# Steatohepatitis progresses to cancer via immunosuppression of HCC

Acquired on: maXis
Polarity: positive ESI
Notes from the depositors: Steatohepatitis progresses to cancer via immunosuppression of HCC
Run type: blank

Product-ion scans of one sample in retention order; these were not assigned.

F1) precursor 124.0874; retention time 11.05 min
mass=124.0873 y=100
mass=83.0597 y=7

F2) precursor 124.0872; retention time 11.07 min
mass=124.0869 y=100
mass=123.0920 y=33
mass=124.0388 y=16
mass=123.1166 y=3
mass=123.0529 y=3

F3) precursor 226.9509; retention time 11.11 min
mass=90.9777 y=100
mass=158.9652 y=19
mass=184.0290 y=12
mass=102.9599 y=10
mass=139.1117 y=10
mass=159.9690 y=9
mass=184.9923 y=8
mass=117.9770 y=7
mass=140.9949 y=7
mass=203.1414 y=7
mass=221.1382 y=7
mass=184.9423 y=7
mass=161.9663 y=6
mass=191.9743 y=6

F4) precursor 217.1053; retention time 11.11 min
mass=217.1030 y=100
mass=90.9764 y=23
mass=80.9494 y=23
mass=151.9439 y=21
mass=210.9225 y=16
mass=183.0239 y=8
mass=153.9402 y=8
mass=153.1283 y=7
mass=190.0842 y=7
mass=159.0832 y=7
mass=143.1089 y=6
mass=176.9573 y=5

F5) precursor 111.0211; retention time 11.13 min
mass=106.0158 y=100
mass=97.0101 y=90
mass=107.0123 y=45
mass=109.0135 y=36

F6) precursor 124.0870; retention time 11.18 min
mass=124.0863 y=100
mass=124.0415 y=28
mass=123.0960 y=15
mass=123.0555 y=2

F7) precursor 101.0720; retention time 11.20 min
mass=101.0725 y=100
mass=100.0752 y=50
mass=101.0121 y=16
mass=100.5127 y=8
mass=101.5538 y=7

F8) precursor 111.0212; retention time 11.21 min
mass=97.0113 y=100
mass=106.0151 y=77
mass=109.0203 y=76
mass=107.0211 y=20
mass=96.0120 y=18
mass=87.0020 y=16
mass=88.0074 y=13
mass=106.0963 y=13
mass=76.9363 y=11

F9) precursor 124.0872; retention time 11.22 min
mass=124.0869 y=100
mass=80.0484 y=4

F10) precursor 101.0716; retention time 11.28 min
mass=101.0719 y=100
mass=88.5031 y=5

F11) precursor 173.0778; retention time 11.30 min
mass=173.0780 y=100
mass=130.0624 y=14
mass=133.9303 y=11
mass=131.0840 y=7
mass=151.9409 y=5
mass=117.0461 y=3

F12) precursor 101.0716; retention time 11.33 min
mass=101.0724 y=100
mass=98.0098 y=7
mass=82.0654 y=6

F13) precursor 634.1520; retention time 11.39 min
mass=634.1535 y=100
mass=373.1163 y=32
mass=374.1026 y=30
mass=357.0638 y=30
mass=372.1081 y=22
mass=632.4125 y=21
mass=223.0657 y=19
mass=226.0462 y=19
mass=448.1198 y=18
mass=358.0713 y=17
mass=300.0758 y=17
mass=168.0588 y=17
mass=355.0743 y=16
mass=224.0607 y=15

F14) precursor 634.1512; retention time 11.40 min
mass=634.1486 y=100
mass=357.0670 y=95
mass=373.0974 y=57
mass=374.0931 y=57
mass=301.0578 y=46
mass=356.0685 y=46
mass=299.0639 y=45
mass=371.0995 y=43
mass=225.0530 y=42
mass=372.1068 y=40
mass=632.4150 y=37
mass=300.0641 y=34
mass=448.1220 y=32
mass=283.0514 y=29

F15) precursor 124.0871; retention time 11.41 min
mass=124.0871 y=100
mass=84.0557 y=2

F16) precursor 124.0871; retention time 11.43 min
mass=124.0871 y=100
mass=116.9740 y=2

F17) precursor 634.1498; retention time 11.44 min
mass=634.1502 y=100
mass=373.1028 y=43
mass=225.0597 y=33
mass=299.0660 y=31
mass=357.0733 y=29
mass=371.0993 y=27
mass=225.0465 y=27
mass=372.0966 y=27
mass=632.4078 y=27
mass=300.0599 y=27
mass=358.0671 y=26
mass=227.0391 y=25
mass=356.0703 y=25
mass=361.0229 y=25

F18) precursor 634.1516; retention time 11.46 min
mass=634.1555 y=100
mass=373.1007 y=58
mass=223.0633 y=29
mass=301.0569 y=29
mass=357.0656 y=28
mass=372.1021 y=27
mass=374.0953 y=27
mass=356.0703 y=26
mass=355.0732 y=25
mass=227.0441 y=22
mass=371.0979 y=21
mass=225.0459 y=19
mass=287.0078 y=19
mass=283.0508 y=18

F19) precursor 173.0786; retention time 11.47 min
mass=173.0759 y=100
mass=130.0621 y=12
mass=144.0493 y=7
mass=155.0828 y=6
mass=131.9462 y=6
mass=139.1094 y=6
mass=155.1148 y=6
mass=144.1015 y=5
mass=128.9608 y=4
mass=154.9663 y=3

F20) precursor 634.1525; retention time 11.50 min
mass=634.1535 y=100
mass=372.0985 y=69
mass=225.0565 y=52
mass=373.0975 y=46
mass=223.0601 y=42
mass=224.0656 y=35
mass=227.0369 y=35
mass=375.0890 y=34
mass=374.0976 y=33
mass=226.0559 y=31
mass=299.0674 y=29
mass=301.0495 y=29
mass=357.0666 y=26
mass=448.1179 y=26

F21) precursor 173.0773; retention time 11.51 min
mass=173.0798 y=100
mass=130.0609 y=12
mass=133.9280 y=3
mass=86.0951 y=3
mass=113.0377 y=3
mass=130.0047 y=2

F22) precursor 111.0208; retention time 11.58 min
mass=106.0157 y=100
mass=97.0101 y=28
mass=100.0135 y=27
mass=100.9606 y=20

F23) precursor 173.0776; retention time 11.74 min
mass=173.0796 y=100
mass=126.9285 y=8
mass=130.0598 y=7
mass=88.9230 y=7
mass=139.1123 y=7
mass=131.0792 y=6
mass=148.9451 y=6

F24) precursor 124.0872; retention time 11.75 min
mass=124.0884 y=100
mass=83.0629 y=4
mass=116.9735 y=3

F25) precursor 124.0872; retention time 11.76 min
mass=124.0866 y=100
mass=83.0596 y=3

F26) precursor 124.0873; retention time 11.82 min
mass=124.0869 y=100
mass=84.0591 y=2

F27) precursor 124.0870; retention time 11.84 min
mass=124.0876 y=100
mass=83.0613 y=5

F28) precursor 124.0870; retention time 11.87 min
mass=124.0872 y=100
mass=112.0037 y=3

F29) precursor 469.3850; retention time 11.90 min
mass=469.3862 y=100
mass=184.8925 y=12
mass=423.1399 y=5
mass=441.7445 y=5
mass=209.8559 y=5
mass=385.7737 y=4
mass=204.9775 y=4
mass=208.0088 y=4
mass=428.9629 y=4
mass=384.9289 y=4
mass=311.2561 y=4
mass=354.9717 y=4
mass=192.8711 y=4
mass=298.8087 y=4

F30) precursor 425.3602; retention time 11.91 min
mass=425.3569 y=100
mass=184.8868 y=17
mass=117.9784 y=8
mass=402.2475 y=8
mass=284.8039 y=7
mass=216.9327 y=6
mass=303.8552 y=6
mass=308.8163 y=6
mass=377.2014 y=6
mass=218.9188 y=6
mass=378.7859 y=5
mass=295.0225 y=5
mass=242.8579 y=5
mass=191.0229 y=4

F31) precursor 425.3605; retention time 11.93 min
mass=425.3582 y=100
mass=317.0039 y=11
mass=363.8433 y=9
mass=132.9880 y=8
mass=284.8229 y=8
mass=285.8147 y=8
mass=255.1177 y=7
mass=144.0065 y=7
mass=202.0237 y=7
mass=227.0624 y=7
mass=382.9323 y=7
mass=272.8790 y=7
mass=158.9659 y=6
mass=220.9453 y=6

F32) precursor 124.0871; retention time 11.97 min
mass=124.0871 y=100
mass=123.0923 y=21
mass=124.0392 y=20
mass=124.3250 y=3

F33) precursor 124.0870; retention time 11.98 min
mass=124.0881 y=100
mass=123.0913 y=28
mass=124.0430 y=23
mass=123.8990 y=4
mass=123.0553 y=4
mass=124.1246 y=2
mass=123.9625 y=2

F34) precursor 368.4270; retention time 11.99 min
mass=368.4235 y=100
mass=184.8867 y=13
mass=80.9474 y=9
mass=235.0958 y=9
mass=291.0830 y=8
mass=298.8640 y=7
mass=168.0387 y=7
mass=240.8482 y=6
mass=263.2336 y=5
mass=351.2023 y=5
mass=309.0111 y=5
mass=285.2377 y=5
mass=202.8706 y=4
mass=330.0702 y=4

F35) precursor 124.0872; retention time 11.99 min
mass=124.0873 y=100
mass=124.0387 y=19
mass=123.0920 y=13
mass=123.0572 y=2
mass=123.0431 y=1
mass=124.1662 y=1

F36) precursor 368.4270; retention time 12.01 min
mass=368.4249 y=100
mass=190.8997 y=12
mass=184.8860 y=12
mass=324.8039 y=10
mass=123.9478 y=8
mass=241.1454 y=7
mass=198.9961 y=7
mass=198.8606 y=7
mass=135.0040 y=6
mass=258.9188 y=6
mass=328.9321 y=5
mass=197.1300 y=5
mass=244.8518 y=5
mass=252.8643 y=5

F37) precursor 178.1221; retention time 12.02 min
mass=178.1201 y=100
mass=119.0479 y=24
mass=161.1082 y=11
mass=118.0399 y=7
mass=136.0870 y=7
mass=136.9233 y=6
mass=153.9384 y=6
mass=155.9317 y=6

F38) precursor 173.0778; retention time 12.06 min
mass=173.0764 y=100
mass=130.0642 y=21
mass=155.0656 y=8
mass=144.0985 y=7
mass=149.9420 y=4

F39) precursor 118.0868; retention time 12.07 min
mass=118.0867 y=100
mass=76.9334 y=9

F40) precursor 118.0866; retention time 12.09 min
mass=118.0862 y=100
mass=76.9335 y=12

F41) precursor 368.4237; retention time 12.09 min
mass=368.4246 y=100
mass=184.8913 y=9
mass=238.8045 y=6
mass=182.8829 y=6
mass=145.1043 y=5
mass=82.9440 y=5
mass=225.0777 y=5
mass=261.8143 y=4
mass=309.8487 y=4
mass=366.2230 y=4
mass=349.3224 y=3
mass=366.3226 y=3
mass=352.7185 y=3
mass=349.3522 y=3

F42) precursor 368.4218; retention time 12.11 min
mass=368.4252 y=100
mass=284.8184 y=12
mass=208.9111 y=10
mass=184.8882 y=10
mass=268.0981 y=8
mass=282.1442 y=8
mass=252.8703 y=7
mass=202.8972 y=5
mass=285.0065 y=5
mass=366.1075 y=4
mass=355.0619 y=4
mass=208.9755 y=3

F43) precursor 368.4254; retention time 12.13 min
mass=368.4242 y=100
mass=184.8870 y=13
mass=366.3855 y=11
mass=162.9054 y=8
mass=104.0063 y=7
mass=254.0456 y=7
mass=284.8364 y=7
mass=326.2034 y=7
mass=256.8615 y=7
mass=349.1936 y=7
mass=98.9217 y=6
mass=226.1503 y=6
mass=83.0578 y=6
mass=207.1993 y=6

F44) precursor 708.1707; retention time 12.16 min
mass=708.1738 y=100
mass=373.0934 y=14
mass=225.0439 y=13
mass=448.1153 y=11
mass=356.0731 y=10
mass=359.0272 y=9
mass=362.0190 y=8
mass=372.0998 y=8
mass=298.0770 y=8
mass=357.0666 y=8
mass=224.0616 y=8
mass=299.0601 y=7
mass=431.0916 y=7
mass=706.2271 y=7

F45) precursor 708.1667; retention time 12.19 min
mass=708.1733 y=100
mass=225.0452 y=24
mass=356.0713 y=23
mass=357.0753 y=22
mass=373.0995 y=22
mass=185.8906 y=15
mass=285.0065 y=15
mass=371.0943 y=15
mass=299.0595 y=14
mass=301.0582 y=13
mass=706.4849 y=12
mass=358.0676 y=12
mass=362.0167 y=12
mass=300.0612 y=12

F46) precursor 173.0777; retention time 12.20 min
mass=173.0783 y=100
mass=130.0661 y=15
mass=114.0906 y=13
mass=155.1106 y=9
mass=97.0685 y=5

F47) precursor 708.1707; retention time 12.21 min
mass=708.1661 y=100
mass=301.0579 y=9
mass=447.1269 y=9
mass=225.0439 y=8
mass=373.0972 y=8
mass=372.1078 y=8
mass=374.0892 y=7
mass=706.4806 y=7
mass=448.1189 y=7
mass=358.0640 y=6
mass=287.0202 y=6
mass=579.9828 y=5
mass=300.0632 y=4
mass=431.0895 y=4

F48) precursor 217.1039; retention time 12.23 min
mass=217.1023 y=100
mass=90.9797 y=38
mass=107.0661 y=13
mass=158.9502 y=10
mass=151.9409 y=9
mass=90.9646 y=9
mass=80.9468 y=9
mass=135.9226 y=9
mass=161.1092 y=9
mass=194.9612 y=9
mass=188.1142 y=8
mass=82.9461 y=7
mass=175.0930 y=7
mass=198.1843 y=6

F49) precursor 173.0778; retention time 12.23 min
mass=173.0766 y=100
mass=151.9421 y=14
mass=101.0751 y=9
mass=169.9466 y=8
mass=134.0838 y=7
mass=130.0618 y=4

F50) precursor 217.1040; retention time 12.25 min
mass=217.1038 y=100
mass=90.9753 y=12
mass=157.0296 y=4
mass=153.9358 y=4
mass=215.1262 y=4
mass=92.9005 y=4
mass=80.9462 y=4
mass=174.9469 y=4
mass=133.9335 y=3
mass=174.0948 y=3

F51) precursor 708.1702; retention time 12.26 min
mass=708.1702 y=100
mass=225.0403 y=28
mass=706.4867 y=26
mass=371.1042 y=25
mass=358.0587 y=23
mass=372.1078 y=22
mass=373.1057 y=17
mass=432.0751 y=16
mass=287.0077 y=15
mass=357.0607 y=13
mass=300.0565 y=13
mass=227.0459 y=12
mass=136.0193 y=12
mass=374.0921 y=12

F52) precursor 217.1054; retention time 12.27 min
mass=217.1014 y=100
mass=90.9759 y=18
mass=80.9480 y=16
mass=185.0381 y=9
mass=133.9746 y=8
mass=174.9589 y=7
mass=158.0641 y=6
mass=169.9560 y=6
mass=175.1225 y=6
mass=135.9272 y=6
mass=150.9772 y=6
mass=194.9666 y=6
mass=199.0970 y=5
mass=170.9576 y=4

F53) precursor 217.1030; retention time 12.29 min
mass=217.1026 y=100
mass=80.9516 y=21
mass=151.9432 y=12
mass=90.9768 y=11
mass=133.9269 y=9
mass=176.9548 y=6
mass=175.0313 y=5
mass=198.1816 y=4
mass=158.9642 y=4
mass=82.9471 y=4
mass=135.9248 y=4

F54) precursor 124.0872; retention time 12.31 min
mass=124.0866 y=100
mass=79.0542 y=2

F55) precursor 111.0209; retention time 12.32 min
mass=109.0194 y=100
mass=97.0115 y=97
mass=98.0088 y=37
mass=106.0168 y=37
mass=100.0208 y=24
mass=107.0080 y=24
mass=88.0074 y=21
mass=99.0130 y=20
mass=102.9476 y=20
mass=96.8871 y=17
mass=97.1313 y=9
mass=99.9355 y=8

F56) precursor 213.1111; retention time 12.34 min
mass=119.0607 y=100
mass=143.0085 y=100
mass=152.0083 y=85
mass=130.0827 y=70
mass=166.9846 y=67
mass=133.9305 y=61
mass=172.0751 y=58
mass=83.0874 y=55

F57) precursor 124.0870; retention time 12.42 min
mass=124.0864 y=100
mass=116.9762 y=2

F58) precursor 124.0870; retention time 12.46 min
mass=124.0876 y=100
mass=106.0500 y=2

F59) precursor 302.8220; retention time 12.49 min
mass=284.8266 y=100
mass=80.9505 y=97
mass=262.8289 y=97
mass=212.2361 y=92
mass=184.8883 y=87
mass=162.9006 y=79
mass=176.0513 y=68
mass=246.9059 y=68
mass=269.0517 y=66
mass=284.7837 y=63
mass=259.0023 y=61
mass=154.0863 y=55
mass=164.9037 y=55
mass=128.9552 y=50

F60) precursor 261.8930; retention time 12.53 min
mass=80.9504 y=100
mass=256.8917 y=100
mass=184.8848 y=69
mass=223.0650 y=69
mass=228.8888 y=61
mass=194.0125 y=58
mass=228.2293 y=56
mass=217.1113 y=44

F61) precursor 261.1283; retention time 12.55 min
mass=261.1323 y=100
mass=256.8914 y=16
mass=206.1061 y=14
mass=125.1072 y=9
mass=116.9764 y=8
mass=184.8900 y=6
mass=205.1217 y=6
mass=194.0020 y=6
mass=229.0782 y=6
mass=251.9125 y=6
mass=141.9808 y=6
mass=118.9612 y=5
mass=218.0574 y=5
mass=219.1300 y=5

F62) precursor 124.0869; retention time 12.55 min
mass=124.0873 y=100
mass=107.0619 y=1

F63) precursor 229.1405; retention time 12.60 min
mass=229.1383 y=100
mass=169.0524 y=7
mass=204.9826 y=6
mass=163.9664 y=6
mass=157.1175 y=5
mass=148.0831 y=5
mass=208.9205 y=5
mass=172.9908 y=4
mass=142.9893 y=4
mass=162.9933 y=4
mass=165.9565 y=4
mass=153.9340 y=4
mass=182.8960 y=4
mass=186.9773 y=4

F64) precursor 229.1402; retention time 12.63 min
mass=229.1393 y=100
mass=184.8878 y=19
mass=163.9629 y=7
mass=91.9841 y=7
mass=186.9797 y=6
mass=113.0288 y=4
mass=147.0912 y=4
mass=90.9802 y=4
mass=123.0892 y=3
mass=184.0709 y=3
mass=173.1259 y=3
mass=227.1248 y=3
mass=140.0667 y=3
mass=145.9520 y=2

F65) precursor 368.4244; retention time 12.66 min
mass=368.4196 y=100
mass=184.8837 y=10
mass=366.3216 y=10
mass=197.0972 y=9
mass=185.8925 y=9
mass=232.9158 y=9
mass=82.9389 y=7
mass=160.0001 y=6
mass=268.9658 y=6
mass=160.9135 y=6
mass=175.0286 y=6
mass=326.9469 y=6
mass=280.2634 y=6
mass=207.2028 y=5

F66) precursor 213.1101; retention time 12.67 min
mass=213.1124 y=100
mass=130.0898 y=14

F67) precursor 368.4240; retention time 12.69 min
mass=368.4253 y=100
mass=320.8547 y=20
mass=184.8826 y=16
mass=101.0688 y=10
mass=198.9523 y=10
mass=252.8644 y=9
mass=286.9886 y=9
mass=149.0161 y=8
mass=277.0739 y=8
mass=315.1489 y=8
mass=175.0314 y=8
mass=291.1918 y=8
mass=285.8163 y=7
mass=320.2148 y=7

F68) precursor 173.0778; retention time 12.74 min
mass=173.0770 y=100
mass=130.0593 y=14
mass=99.0591 y=4
mass=142.0479 y=4
mass=129.0591 y=4
mass=126.1019 y=3
mass=133.9267 y=3

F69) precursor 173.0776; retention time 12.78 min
mass=173.0777 y=100
mass=131.0661 y=11
mass=169.9454 y=6
mass=86.0974 y=4
mass=171.1156 y=3

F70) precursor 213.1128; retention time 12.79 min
mass=213.1109 y=100
mass=170.1888 y=20
mass=129.0457 y=12
mass=195.1143 y=7
mass=187.1159 y=7
mass=169.0257 y=5

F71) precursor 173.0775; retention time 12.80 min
mass=173.0784 y=100
mass=133.9722 y=7
mass=151.9406 y=7
mass=158.0740 y=6
mass=117.0449 y=5

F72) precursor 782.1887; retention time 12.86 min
mass=782.1885 y=100
mass=301.0569 y=27
mass=357.0661 y=23
mass=371.0977 y=19
mass=373.1034 y=19
mass=374.1003 y=16
mass=447.1145 y=16
mass=300.0573 y=13
mass=372.1048 y=12
mass=287.0112 y=12
mass=431.0980 y=11
mass=299.0623 y=11
mass=184.0713 y=10
mass=356.0596 y=10

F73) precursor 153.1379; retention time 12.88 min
mass=153.1398 y=100
mass=95.0601 y=8

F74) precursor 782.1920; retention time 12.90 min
mass=782.1857 y=100
mass=373.1033 y=26
mass=268.9937 y=19
mass=447.1186 y=18
mass=299.0605 y=17
mass=184.0746 y=16
mass=356.0703 y=14
mass=361.0246 y=13
mass=301.0555 y=13
mass=372.0902 y=12
mass=767.9235 y=11
mass=779.4879 y=11
mass=223.0602 y=11
mass=778.5145 y=11

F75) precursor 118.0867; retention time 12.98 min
mass=118.0866 y=100
mass=118.0437 y=9
mass=116.9677 y=8
mass=117.9603 y=6
mass=117.9824 y=6
mass=117.1011 y=6

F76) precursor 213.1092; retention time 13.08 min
mass=213.1123 y=100
mass=130.0841 y=7
mass=127.0860 y=7
mass=195.1314 y=6

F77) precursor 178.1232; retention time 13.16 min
mass=178.1250 y=100
mass=137.9208 y=11
mass=124.0878 y=8
mass=153.9322 y=7
mass=119.0462 y=5

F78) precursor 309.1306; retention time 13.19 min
mass=309.1305 y=100
mass=90.9811 y=27
mass=82.9457 y=26
mass=175.0336 y=23
mass=80.9473 y=20
mass=242.8462 y=19
mass=184.8930 y=16
mass=238.1510 y=16
mass=140.0726 y=13
mass=165.1049 y=13
mass=169.0426 y=13
mass=282.8775 y=12
mass=268.1505 y=12
mass=267.1592 y=11

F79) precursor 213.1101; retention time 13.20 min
mass=213.1116 y=100
mass=153.1447 y=13
mass=132.0745 y=7

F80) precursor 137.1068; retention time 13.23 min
mass=137.1086 y=100
mass=76.1089 y=12

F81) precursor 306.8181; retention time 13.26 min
mass=80.9510 y=100
mass=305.2953 y=31
mass=305.1562 y=25
mass=90.9791 y=22
mass=138.9538 y=17
mass=162.9685 y=13
mass=196.0044 y=12
mass=248.1121 y=11
mass=148.9369 y=10
mass=245.2201 y=10
mass=213.2362 y=10
mass=82.9481 y=8
mass=238.1428 y=8
mass=281.8970 y=7

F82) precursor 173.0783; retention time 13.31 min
mass=173.0773 y=100
mass=130.0639 y=13
mass=158.0870 y=6
mass=136.9943 y=5
mass=151.9411 y=2

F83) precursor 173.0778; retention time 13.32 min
mass=173.0771 y=100
mass=151.9374 y=7
mass=134.0712 y=5
mass=130.0613 y=4
mass=131.0571 y=4
mass=114.0820 y=3
mass=144.0897 y=3
mass=159.0944 y=2

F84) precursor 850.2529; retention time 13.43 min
mass=371.0992 y=100
mass=355.0697 y=97
mass=299.0600 y=55
mass=285.0095 y=50
mass=359.0300 y=43
mass=445.1248 y=36
mass=225.0423 y=33
mass=429.0919 y=33
mass=356.0734 y=32
mass=373.1012 y=27
mass=850.2560 y=25
mass=374.0898 y=24
mass=446.1188 y=22
mass=431.0920 y=21

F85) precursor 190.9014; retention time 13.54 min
mass=104.0146 y=100
mass=87.9787 y=97
mass=190.8995 y=89
mass=125.0719 y=80
mass=161.0941 y=80
mass=149.0833 y=69
mass=147.0039 y=49
mass=163.1221 y=49

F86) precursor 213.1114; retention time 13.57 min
mass=213.1094 y=100
mass=142.9970 y=16
mass=173.0954 y=10
mass=130.0563 y=7

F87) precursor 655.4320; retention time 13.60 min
mass=655.4314 y=100
mass=460.2945 y=34
mass=445.2688 y=30
mass=461.3000 y=19
mass=443.2903 y=8
mass=446.2741 y=7
mass=417.2393 y=6
mass=226.9558 y=4
mass=574.7028 y=4
mass=268.9791 y=4
mass=475.2821 y=4
mass=525.8107 y=4
mass=613.0281 y=4
mass=245.9456 y=3

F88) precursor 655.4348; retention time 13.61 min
mass=655.4312 y=100
mass=445.2661 y=22
mass=460.2947 y=21
mass=461.2908 y=5
mass=446.2719 y=4
mass=417.2391 y=3
mass=208.9119 y=3
mass=170.0288 y=2
mass=246.1612 y=2
mass=369.1839 y=2
mass=520.6155 y=2
mass=479.2896 y=2
mass=585.3923 y=2
mass=218.1177 y=1

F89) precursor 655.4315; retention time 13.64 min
mass=655.4316 y=100
mass=446.2723 y=27
mass=460.2957 y=24
mass=445.2645 y=19
mass=256.1673 y=7
mass=310.3543 y=7
mass=488.7967 y=6
mass=175.0347 y=5
mass=292.7408 y=5
mass=101.0706 y=5
mass=205.1105 y=5
mass=222.0703 y=5
mass=462.1663 y=5
mass=611.7224 y=5

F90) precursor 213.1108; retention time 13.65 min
mass=213.1126 y=100
mass=132.1377 y=15
mass=81.0708 y=10
mass=145.0797 y=9
mass=155.0594 y=6
mass=172.0721 y=5

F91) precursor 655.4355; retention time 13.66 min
mass=655.4288 y=100
mass=445.2717 y=26
mass=460.2940 y=13
mass=461.2879 y=13
mass=446.2633 y=9
mass=446.2906 y=8
mass=488.7727 y=8
mass=354.3197 y=7
mass=340.9556 y=6
mass=391.9530 y=6
mass=445.2225 y=6
mass=450.8528 y=6
mass=184.8851 y=6
mass=80.9487 y=6
